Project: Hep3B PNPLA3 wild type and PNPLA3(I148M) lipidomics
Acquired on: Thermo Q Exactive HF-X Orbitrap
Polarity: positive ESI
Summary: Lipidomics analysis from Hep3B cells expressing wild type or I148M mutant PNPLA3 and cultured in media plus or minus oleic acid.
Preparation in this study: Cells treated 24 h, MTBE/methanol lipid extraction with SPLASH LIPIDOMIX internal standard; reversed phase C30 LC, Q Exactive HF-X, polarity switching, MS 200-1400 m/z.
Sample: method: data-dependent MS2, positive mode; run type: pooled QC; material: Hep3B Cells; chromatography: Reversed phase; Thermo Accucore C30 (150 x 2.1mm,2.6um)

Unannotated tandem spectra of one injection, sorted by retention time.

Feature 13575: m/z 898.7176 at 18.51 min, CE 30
Peak m/z             RelativeIntensity
=========================================
184.0730             999
302.7887             293
321.2397             41
713.6760             97

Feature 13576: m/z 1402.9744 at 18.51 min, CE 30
Peak m/z             RelativeIntensity
=========================================
237.2204             301
302.7793             999
302.8058             706
360.3212             381
380.8713             319
561.4849             427
608.3606             397
685.6505             353
713.7148             518
771.2810             344
825.9698             485

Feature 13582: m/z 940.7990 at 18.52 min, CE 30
Peak m/z             RelativeIntensity
=========================================
110.0474             238
167.9084             236
230.8232             236
242.1343             235
294.3256             266
302.7950             999
309.3117             229
339.2882             354

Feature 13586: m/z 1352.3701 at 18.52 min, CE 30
Peak m/z             RelativeIntensity
=========================================
103.1286             196
149.0444             326
167.0552             606
225.0428             692
239.0947             999
258.9413             202
271.8533             202
299.0615             798
302.7833             853
302.8042             430
355.0692             588
359.0280             787
360.0297             219
409.8676             202
704.7236             300
734.9940             230
911.4510             263
1137.6400            235

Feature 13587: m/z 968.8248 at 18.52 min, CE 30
Peak m/z             RelativeIntensity
=========================================
97.0869              188
197.8924             205
236.0870             156
302.7790             398
302.8007             504
384.3249             999
385.3285             766
386.3420             218
387.3428             369
401.3507             244
702.4960             288
742.8571             214

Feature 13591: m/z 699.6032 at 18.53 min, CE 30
Peak m/z             RelativeIntensity
=========================================
66.0043              219
84.0422              217
105.0701             436
111.9814             220
195.0681             245
293.9942             296
302.7847             999
358.3088             335
376.0891             252
384.3246             919
400.3193             367
417.3464             568
453.7722             258
466.0905             229
477.6571             232
626.0003             254
678.7090             289

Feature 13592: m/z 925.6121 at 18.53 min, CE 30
Peak m/z             RelativeIntensity
=========================================
81.9430              216
125.1635             186
256.2378             209
302.7942             999
412.2404             227
703.2203             336
736.5398             213
862.3050             206
925.6092             947

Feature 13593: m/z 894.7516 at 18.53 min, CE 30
Peak m/z             RelativeIntensity
=========================================
80.9612              354
90.8984              362
179.0301             369
182.8998             411
232.2732             387
247.8971             393
302.7827             999
326.1486             443
347.3841             448
349.2333             361
390.4335             424
431.0058             410
701.5101             517

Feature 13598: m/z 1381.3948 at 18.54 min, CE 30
Peak m/z             RelativeIntensity
=========================================
102.9150             147
196.8047             140
269.3170             142
302.7882             999
403.0527             137
433.0255             125
525.3187             188
569.0643             161
593.0616             143
713.2374             244
809.3259             153
1267.1403            145

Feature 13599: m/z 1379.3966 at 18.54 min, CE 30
Peak m/z             RelativeIntensity
=========================================
100.0821             288
140.8333             268
302.7919             999
681.7446             282
701.8754             316
714.9377             310
1212.4519            311

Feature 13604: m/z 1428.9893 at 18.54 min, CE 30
Peak m/z             RelativeIntensity
=========================================
250.0790             291
298.9347             321
302.7880             999
375.8418             268
447.6718             282
640.6267             350
747.4886             299
795.9274             290
1164.5557            330

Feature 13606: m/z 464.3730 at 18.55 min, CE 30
Peak m/z             RelativeIntensity
=========================================
53.0076              139
111.9838             128
155.0682             160
171.1372             165
173.9520             155
174.9559             128
177.0386             148
211.1127             301
211.1284             999
211.1422             154
302.7881             260
417.7897             138

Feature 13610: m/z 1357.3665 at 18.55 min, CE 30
Peak m/z             RelativeIntensity
=========================================
95.0269              219
166.8150             229
167.0550             278
173.8940             217
234.2410             276
239.0946             335
241.0922             268
268.9019             210
279.2906             215
299.0605             342
301.0576             226
302.7901             999
336.1044             224
492.6573             221
536.9943             316
634.7974             267
701.9706             510
1181.4019            247

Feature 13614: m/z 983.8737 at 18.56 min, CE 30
Peak m/z             RelativeIntensity
=========================================
105.0701             43
131.0854             75
302.7877             85
355.2986             95
367.2988             63
384.3252             999
401.3520             323

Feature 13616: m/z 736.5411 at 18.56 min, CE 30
Peak m/z             RelativeIntensity
=========================================
55.0815              124
60.9344              155
74.0970              999
105.0426             142
120.8858             142
125.0290             149
194.2339             140
210.8526             169
214.9312             559
214.9420             211
233.8569             144
349.8970             151
356.3087             152
505.1656             149
509.5461             151
637.3358             159

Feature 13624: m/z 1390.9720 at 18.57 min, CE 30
Peak m/z             RelativeIntensity
=========================================
145.9332             266
175.8680             340
203.9033             306
237.2210             298
246.2881             348
282.7168             306
302.7782             999
302.8042             749
465.6562             339
529.5970             289
547.4714             769
575.5020             747
665.1700             337
713.0010             511
735.1625             307
876.5176             281
1332.4441            331

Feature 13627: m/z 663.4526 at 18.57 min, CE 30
Peak m/z             RelativeIntensity
=========================================
96.1020              56
100.1124             186
162.0868             60
302.7882             301
364.3568             240
381.3834             999
495.2652             552
542.9309             86
551.3266             130
563.9278             68
584.3082             78
645.6281             116

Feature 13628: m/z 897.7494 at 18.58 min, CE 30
Peak m/z             RelativeIntensity
=========================================
70.0621              182
116.9659             192
200.8197             199
229.9383             204
260.1105             200
272.0261             201
302.7913             632
420.6883             226
456.5065             214
603.5298             290
615.4940             551
735.6826             213
750.4532             221
800.6404             274
819.7402             213
897.7504             999

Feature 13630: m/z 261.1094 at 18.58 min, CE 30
Peak m/z             RelativeIntensity
=========================================
177.8699             178
232.2241             165
261.1092             999

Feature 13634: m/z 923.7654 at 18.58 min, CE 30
Peak m/z             RelativeIntensity
=========================================
74.0969              206
75.9204              150
133.9238             172
139.0013             179
159.8171             174
179.8567             197
184.0729             197
302.7897             698
321.2397             365
388.4530             187
402.2844             209
471.8708             179
603.5314             232
641.5087             810
650.1307             188
883.3147             219
923.7626             999

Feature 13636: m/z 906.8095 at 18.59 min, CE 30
Peak m/z             RelativeIntensity
=========================================
77.0223              255
118.9613             260
184.0733             370
221.8617             252
229.2548             228
247.0206             278
297.0542             246
302.7917             999
417.7511             278
451.4386             263
499.7166             277
504.9702             235
625.2713             291
662.0345             325
738.3600             250

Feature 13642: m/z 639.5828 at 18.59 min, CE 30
Peak m/z             RelativeIntensity
=========================================
54.0214              292
97.1099              313
144.8980             335
164.0162             295
269.3026             359
302.7842             999
302.8052             309
344.9291             314
358.3093             398
375.0874             323
481.6720             333
598.3421             348
604.0363             329
608.4916             354

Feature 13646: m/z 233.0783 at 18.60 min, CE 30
Peak m/z             RelativeIntensity
=========================================
59.0731              187
186.9084             212
200.0922             217
224.1462             230
233.0781             999

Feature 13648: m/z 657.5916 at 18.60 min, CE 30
Peak m/z             RelativeIntensity
=========================================
61.9046              155
71.9599              183
95.9020              158
120.8524             159
129.8464             171
196.0441             180
264.8045             171
302.7979             485
358.3101             999
384.3246             493
468.4823             183
500.8883             231

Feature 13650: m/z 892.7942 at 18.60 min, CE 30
Peak m/z             RelativeIntensity
=========================================
62.0880              354
69.0703              345
81.0703              733
83.0860              644
95.0857              975
97.1013              430
107.0856             353
121.1012             615
135.1166             584
159.8083             412
293.0068             343
302.7769             358
302.7960             999
346.2231             348
571.9253             349
575.5009             905
577.5157             577
603.5329             460

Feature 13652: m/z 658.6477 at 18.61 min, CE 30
Peak m/z             RelativeIntensity
=========================================
89.0600              999
99.9686              266
133.0857             622
302.7815             700
302.8016             622
358.3089             310
385.3274             286
495.9298             350
520.9634             348
658.6435             900

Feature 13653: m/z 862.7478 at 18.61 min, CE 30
Peak m/z             RelativeIntensity
=========================================
115.0634             231
139.0249             184
144.0194             208
157.0998             230
189.1637             243
302.7775             310
302.7984             999
441.2315             249
578.0797             237
603.5312             363
704.8087             397
774.9710             254
782.6846             250

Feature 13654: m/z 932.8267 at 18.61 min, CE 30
Peak m/z             RelativeIntensity
=========================================
140.9175             302
302.7914             999
497.1910             319
500.3468             333
592.3264             284

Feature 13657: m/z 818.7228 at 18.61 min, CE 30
Peak m/z             RelativeIntensity
=========================================
67.0660              231
69.9513              230
82.9631              223
96.1197              198
110.9057             192
161.0033             214
168.1594             225
184.0730             314
245.1826             227
302.7924             999
329.2968             210
333.8231             209
492.7455             225
514.8500             246
701.7366             476
736.5873             263

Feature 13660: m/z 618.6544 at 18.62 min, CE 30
Peak m/z             RelativeIntensity
=========================================
144.0900             163
239.2517             148
268.2998             999
302.7921             455
310.1322             188
368.3889             774
404.9932             168
417.9878             186
473.7867             181
579.5732             176
618.6530             918

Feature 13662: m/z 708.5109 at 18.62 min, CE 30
Peak m/z             RelativeIntensity
=========================================
56.0139              245
59.8907              215
62.0065              258
108.1297             217
132.1699             245
199.8248             225
230.1066             236
251.8386             218
398.0336             251
433.0823             270
495.2639             999
505.4023             255
551.3259             735

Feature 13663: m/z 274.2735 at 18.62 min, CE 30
Peak m/z             RelativeIntensity
=========================================
69.9003              25
90.0026              32
196.9152             27
207.8988             29
274.2734             999

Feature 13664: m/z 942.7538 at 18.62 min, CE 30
Peak m/z             RelativeIntensity
=========================================
81.0703              324
121.1011             322
184.0729             999
187.1474             291
196.0267             312
198.1315             284
207.1479             310
302.7823             873
646.7711             320
700.7302             297
702.9052             568
894.5504             360
906.5518             295

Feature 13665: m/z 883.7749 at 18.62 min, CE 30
Peak m/z             RelativeIntensity
=========================================
164.2029             283
302.7988             999
315.8241             290
337.8672             307
559.1420             276
702.4224             388
769.9739             286

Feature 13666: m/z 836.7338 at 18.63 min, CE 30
Peak m/z             RelativeIntensity
=========================================
184.8200             373
199.8419             334
239.2354             515
302.7805             743
302.8000             794
367.8689             348
479.0574             433
481.8158             425
504.6727             450
577.5184             999
648.0859             495
702.4636             479
733.9602             415

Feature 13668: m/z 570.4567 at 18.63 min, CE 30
Peak m/z             RelativeIntensity
=========================================
89.0599              999
104.1283             165
118.1561             176
119.0514             178
131.1633             160
133.0856             695
302.7918             647
479.4731             179

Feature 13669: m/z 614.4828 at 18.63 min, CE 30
Peak m/z             RelativeIntensity
=========================================
60.9437              221
64.9749              220
89.0599              955
109.0167             272
133.0856             959
193.1261             222
198.9984             226
264.2678             349
302.7845             999
302.8066             417
307.8728             285
323.1061             232
345.8010             211
601.1606             239

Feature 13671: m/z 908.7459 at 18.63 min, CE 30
Peak m/z             RelativeIntensity
=========================================
117.9964             215
128.0136             187
185.1270             211
192.7903             191
198.9715             229
210.9483             232
253.2866             230
302.7793             535
302.8003             999
369.2855             226
395.7686             229
395.8015             228
446.4236             196
455.5495             223
531.9510             207
617.3810             213
716.3192             390
716.3857             440

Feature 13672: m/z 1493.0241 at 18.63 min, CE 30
Peak m/z             RelativeIntensity
=========================================
119.0679             210
156.8551             229
302.7751             472
302.8025             999
602.5230             316
713.6370             336
716.4506             257
754.6840             311
796.6342             298
974.3446             293

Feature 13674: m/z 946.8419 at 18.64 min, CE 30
Peak m/z             RelativeIntensity
=========================================
74.0969              123
91.0053              96
184.0726             140
210.7718             148
210.7855             999
210.7969             187
302.7835             138
370.2133             90
382.1237             89
654.1982             86
716.0221             88
723.4099             97
761.5234             89
767.5723             119
843.3708             125
894.0545             102

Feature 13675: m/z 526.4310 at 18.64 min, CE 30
Peak m/z             RelativeIntensity
=========================================
71.0336              252
89.0600              999
133.0858             615
270.1812             307
276.8677             290
279.9635             274
302.7982             703
496.7139             291

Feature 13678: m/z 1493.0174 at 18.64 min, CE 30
Peak m/z             RelativeIntensity
=========================================
134.8630             172
238.2874             184
302.7896             999
302.8169             203
392.1533             178
441.1130             221
533.9006             176
625.5156             259

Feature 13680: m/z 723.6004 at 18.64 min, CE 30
Peak m/z             RelativeIntensity
=========================================
85.0821              28
168.8928             32
208.8730             31
221.1380             33
292.3000             35
302.7890             284
481.0255             41
495.2637             186
551.3274             67
713.5388             83
723.5993             999

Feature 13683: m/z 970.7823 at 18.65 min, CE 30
Peak m/z             RelativeIntensity
=========================================
90.1156              448
105.0701             447
156.1929             470
164.7963             444
302.7820             999
302.8022             769
338.9677             638

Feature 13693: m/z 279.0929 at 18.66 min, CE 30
Peak m/z             RelativeIntensity
=========================================
68.8895              39
149.0233             238
213.9777             44
262.8351             41
279.0928             999

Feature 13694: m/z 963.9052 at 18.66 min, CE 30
Peak m/z             RelativeIntensity
=========================================
85.9781              114
100.1123             351
147.0990             110
181.0305             119
183.9397             109
255.7344             120
302.7980             540
364.3560             185
381.3834             999
645.6293             531
677.7576             119
704.9938             220
891.6314             130

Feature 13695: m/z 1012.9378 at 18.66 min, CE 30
Peak m/z             RelativeIntensity
=========================================
87.0569              178
93.0038              179
109.8937             182
111.0319             178
121.9720             205
302.7809             203
302.7979             520
338.8107             179
355.2958             291
384.3249             999
401.3524             289
745.0216             234

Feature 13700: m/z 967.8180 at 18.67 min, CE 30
Peak m/z             RelativeIntensity
=========================================
70.9798              58
78.8734              60
85.0172              56
86.0968              56
121.0174             54
166.1387             56
184.0731             999
286.2224             55
302.7968             195
325.2747             58
384.3257             558
385.3303             63
386.3401             189
401.3528             103
417.2586             58
456.2961             55

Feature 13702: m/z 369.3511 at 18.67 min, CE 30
Peak m/z             RelativeIntensity
=========================================
55.0810              253
66.0379              241
80.1165              246
95.0857              309
124.0027             266
124.0305             279
135.1167             331
147.1169             251
161.1324             665
179.1249             288
211.9529             937
211.9694             519
228.7627             290
300.0632             283
302.7862             411
369.3501             999

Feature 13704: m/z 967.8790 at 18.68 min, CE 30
Peak m/z             RelativeIntensity
=========================================
86.0968              44
131.0852             51
184.0731             999
302.8008             93
355.2980             63
384.3252             451
386.3406             110
401.3519             155
518.6055             41
702.0844             52
702.1443             43
829.6678             45

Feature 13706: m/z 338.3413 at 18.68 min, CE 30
Peak m/z             RelativeIntensity
=========================================
149.1321             376
241.1244             289
282.9801             288
302.7827             999
302.8033             686

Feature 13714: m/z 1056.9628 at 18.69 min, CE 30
Peak m/z             RelativeIntensity
=========================================
74.0969              999
102.9779             152
148.9828             194
223.1943             168
266.1516             190
288.0855             176
302.7881             673
302.8152             218
384.3249             442
401.3524             239
424.6523             177
534.1514             165
875.7748             220

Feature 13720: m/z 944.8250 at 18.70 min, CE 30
Peak m/z             RelativeIntensity
=========================================
119.0312             342
123.9241             305
133.1012             310
284.9215             367
302.7850             999
302.8071             387
426.7716             348
533.2391             320
703.5623             372
742.6500             402
852.5349             411

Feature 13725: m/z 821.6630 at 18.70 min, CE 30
Peak m/z             RelativeIntensity
=========================================
67.0260              262
122.0510             213
126.0951             266
126.1004             216
224.2543             206
241.1610             235
297.3526             231
302.7925             999
478.3396             273
528.3618             222
581.3090             241

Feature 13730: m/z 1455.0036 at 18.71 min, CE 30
Peak m/z             RelativeIntensity
=========================================
116.9103             239
210.0118             296
235.8165             266
302.7888             999
421.9166             332
468.4748             314
560.5728             313
701.8924             372

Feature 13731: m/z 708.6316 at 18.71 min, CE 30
Peak m/z             RelativeIntensity
=========================================
51.0360              234
60.9418              230
251.2804             272
297.8840             219
302.7875             792
328.1439             240
349.7913             241
493.6588             302
495.2653             999
551.3278             799
579.3018             269

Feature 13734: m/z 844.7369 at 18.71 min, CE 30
Peak m/z             RelativeIntensity
=========================================
99.0777              62
141.1553             64
184.0731             999
185.8604             66
256.9374             66
302.7884             322
423.2062             69
702.2329             88
702.2939             82

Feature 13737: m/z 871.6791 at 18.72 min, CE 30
Peak m/z             RelativeIntensity
=========================================
87.1117              261
184.0724             357
222.9333             215
302.7844             999
584.6793             250
704.4116             393
794.7779             271

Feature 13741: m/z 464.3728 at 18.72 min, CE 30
Peak m/z             RelativeIntensity
=========================================
71.9290              390
99.9901              379
159.9488             431
171.1373             434
231.8749             362
302.7989             999
324.8976             380
340.2787             356
351.1158             368
385.0725             517
426.1370             434

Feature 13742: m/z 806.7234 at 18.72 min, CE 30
Peak m/z             RelativeIntensity
=========================================
125.0860             284
184.0729             996
302.7857             999
372.3175             366
388.3831             284
402.0377             284
434.3064             418
448.8604             377
544.6757             327
609.4908             348
701.7755             400

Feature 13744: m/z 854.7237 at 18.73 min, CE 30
Peak m/z             RelativeIntensity
=========================================
64.0032              281
72.9669              336
101.0639             270
175.8616             283
184.0730             320
302.7851             999
302.8049             315
615.3758             315
703.1176             374
721.6407             340

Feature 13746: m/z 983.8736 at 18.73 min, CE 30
Peak m/z             RelativeIntensity
=========================================
105.0702             48
117.0699             45
131.0855             47
302.7977             52
355.2995             124
384.3251             999
401.3517             287

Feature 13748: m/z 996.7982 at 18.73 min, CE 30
Peak m/z             RelativeIntensity
=========================================
100.9423             79
148.1354             89
190.8180             90
210.7993             172
210.8096             999
302.7796             94
302.7976             211
371.8826             79
476.1137             88
761.2500             88
830.9343             105

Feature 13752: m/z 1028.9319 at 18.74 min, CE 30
Peak m/z             RelativeIntensity
=========================================
106.1007             44
131.0851             60
182.0523             49
220.0688             47
302.7825             128
302.8030             102
353.2796             48
355.2979             125
367.2996             51
384.3253             999
385.3276             50
401.3517             464
459.4207             44
460.0443             51
533.7092             46
702.8590             66
785.3885             48
835.3412             48

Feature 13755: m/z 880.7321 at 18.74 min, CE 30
Peak m/z             RelativeIntensity
=========================================
169.8170             140
184.0728             999
186.0986             149
197.0803             331
231.9648             132
247.9981             123
302.7899             542
522.2202             132
604.1479             135
701.5396             174
728.8341             132
738.5314             127

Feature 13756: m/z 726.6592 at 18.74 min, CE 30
Peak m/z             RelativeIntensity
=========================================
95.0859              462
100.1123             329
131.0853             290
255.0671             333
279.1928             296
302.7874             702
381.3850             551
384.3253             766
385.3288             999
674.9203             367
682.7023             294
701.4992             332

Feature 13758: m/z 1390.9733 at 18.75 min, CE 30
Peak m/z             RelativeIntensity
=========================================
99.9256              233
109.1009             247
121.1010             324
125.8607             247
135.1165             246
149.1318             236
237.2211             348
259.2300             238
302.7973             803
407.9140             243
410.9283             257
463.1429             251
547.4706             999
573.4847             362
575.5023             835
601.5259             233
1274.6873            291
1368.5516            280

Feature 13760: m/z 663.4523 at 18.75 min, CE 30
Peak m/z             RelativeIntensity
=========================================
57.9423              81
88.9788              92
98.9231              81
100.1123             358
112.0609             83
159.8459             80
176.8431             83
199.9745             77
246.0341             82
302.7793             164
302.8006             285
364.3565             186
381.3835             999
439.2039             210
495.2638             490
521.2813             85
551.3268             109
645.6284             114

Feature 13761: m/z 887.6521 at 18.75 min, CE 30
Peak m/z             RelativeIntensity
=========================================
164.1295             266
216.0770             332
262.8882             268
265.3042             271
302.7877             999
302.8044             249
314.1735             280
484.5103             300
555.2701             305
661.0961             316
701.4448             383
734.2600             323

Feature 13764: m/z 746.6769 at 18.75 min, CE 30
Peak m/z             RelativeIntensity
=========================================
302.7821             99
302.8036             54
355.2985             131
384.3253             999
385.3282             46
401.3518             314
714.9301             41

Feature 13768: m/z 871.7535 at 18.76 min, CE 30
Peak m/z             RelativeIntensity
=========================================
184.0730             358
207.8990             267
302.7914             999
333.0107             239
376.7656             340
497.8410             249
509.5468             244
514.3989             246
570.1743             248
579.3123             296
703.0500             269
703.1265             234

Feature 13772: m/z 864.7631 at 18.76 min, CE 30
Peak m/z             RelativeIntensity
=========================================
88.9183              330
94.8560              245
109.1012             572
124.8947             260
170.8829             276
197.0808             525
257.9790             346
280.9940             279
302.7973             999
543.1577             318
702.1684             395
750.9789             359

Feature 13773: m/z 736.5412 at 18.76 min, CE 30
Peak m/z             RelativeIntensity
=========================================
74.0970              999
77.9608              118
142.8321             129
167.0951             119
183.0900             144
202.8126             120
261.1046             130
267.1046             113
268.9495             136
302.7962             975
314.3284             142
539.9447             138
596.7305             153
678.1096             130
688.9985             127
698.7512             154
714.8383             300
724.1869             134

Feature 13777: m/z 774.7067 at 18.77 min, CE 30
Peak m/z             RelativeIntensity
=========================================
56.0287              43
74.0969              999
134.0310             51
141.1576             44
158.1917             44
184.0738             102
302.7978             192
384.3251             226
698.7701             55
702.1598             79
702.2233             54
749.9019             59
